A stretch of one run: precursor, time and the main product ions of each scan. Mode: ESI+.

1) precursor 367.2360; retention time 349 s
| m/z | intensità |
| :--- | :--- |
| 91.0592 | 100 |
| 119.0533 | 36 |
| 103.0591 | 30 |
| 95.0537 | 28 |
| 287.8615 | 27 |
| 105.0686 | 26 |
| 155.0884 | 23 |
| 131.0901 | 18 |
| 79.0581 | 16 |
| 77.0438 | 14 |

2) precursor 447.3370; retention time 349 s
| m/z | intensità |
| :--- | :--- |
| 105.0742 | 100 |
| 145.1068 | 92 |
| 93.0742 | 79 |
| 91.0579 | 63 |
| 147.1230 | 59 |
| 131.0907 | 46 |
| 107.0891 | 45 |
| 143.0899 | 45 |
| 265.1985 | 42 |
| 119.0911 | 42 |

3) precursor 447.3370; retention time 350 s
| m/z | intensità |
| :--- | :--- |
| 145.1055 | 100 |
| 131.0906 | 73 |
| 91.0584 | 70 |
| 105.0747 | 64 |
| 183.1223 | 49 |
| 133.1051 | 49 |
| 95.0900 | 48 |
| 185.1404 | 48 |
| 159.1208 | 47 |
| 93.0744 | 45 |

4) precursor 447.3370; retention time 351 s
| m/z | intensità |
| :--- | :--- |
| 145.1055 | 100 |
| 105.0742 | 93 |
| 91.0580 | 79 |
| 107.0907 | 70 |
| 93.0750 | 69 |
| 95.0891 | 63 |
| 131.0909 | 62 |
| 157.1080 | 60 |
| 143.0902 | 57 |
| 169.1030 | 52 |

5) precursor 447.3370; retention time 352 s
| m/z | intensità |
| :--- | :--- |
| 105.0742 | 100 |
| 145.1068 | 67 |
| 93.0746 | 58 |
| 109.1064 | 56 |
| 84.0837 | 54 |
| 133.1033 | 51 |
| 119.0900 | 49 |
| 91.0586 | 42 |
| 143.0913 | 41 |
| 95.0888 | 36 |

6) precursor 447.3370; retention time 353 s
| m/z | intensità |
| :--- | :--- |
| 105.0742 | 100 |
| 145.1074 | 93 |
| 84.0864 | 73 |
| 93.0741 | 69 |
| 95.0890 | 60 |
| 119.0916 | 60 |
| 185.1373 | 55 |
| 131.0903 | 55 |
| 91.0578 | 47 |
| 107.0887 | 42 |

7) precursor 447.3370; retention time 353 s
| m/z | intensità |
| :--- | :--- |
| 145.1046 | 100 |
| 131.0906 | 85 |
| 143.0901 | 78 |
| 171.1227 | 64 |
| 197.1385 | 58 |
| 157.1086 | 57 |
| 183.1226 | 57 |
| 185.1393 | 57 |
| 147.1240 | 54 |
| 199.1558 | 52 |

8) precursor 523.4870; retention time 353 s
| m/z | intensità |
| :--- | :--- |
| 95.0901 | 100 |
| 109.1064 | 81 |
| 81.0709 | 74 |
| 97.1043 | 60 |
| 425.8160 | 60 |
| 79.0612 | 57 |
| 95.0799 | 46 |
| 137.1429 | 43 |
| 86.1016 | 40 |
| 71.0892 | 38 |

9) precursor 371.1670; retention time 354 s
| m/z | intensità |
| :--- | :--- |
| 84.0850 | 100 |
| 154.1259 | 61 |
| 94.0685 | 20 |
| 153.1414 | 19 |
| 155.1475 | 17 |
| 151.1322 | 16 |
| 123.0980 | 10 |
| 290.8624 | 10 |
| 209.8718 | 9 |
| 164.1093 | 8 |

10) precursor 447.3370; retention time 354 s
| m/z | intensità |
| :--- | :--- |
| 84.0840 | 100 |
| 105.0750 | 90 |
| 145.1072 | 82 |
| 91.0586 | 66 |
| 159.1219 | 63 |
| 95.0893 | 63 |
| 119.0908 | 61 |
| 185.1380 | 60 |
| 131.0918 | 56 |
| 143.0923 | 54 |

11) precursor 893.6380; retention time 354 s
| m/z | intensità |
| :--- | :--- |
| 523.4854 | 100 |
| 524.4885 | 25 |
| 371.1678 | 20 |
| 95.0899 | 8 |
| 97.1060 | 4 |
| 123.1217 | 3 |
| 525.4953 | 3 |

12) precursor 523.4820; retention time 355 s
| m/z | intensità |
| :--- | :--- |
| 95.0873 | 100 |
| 109.1121 | 21 |
| 264.0936 | 11 |
| 123.1195 | 11 |
| 83.0880 | 10 |
| 105.0724 | 10 |
| 423.8083 | 9 |
| 483.1628 | 9 |
| 286.1514 | 9 |
| 316.3110 | 8 |
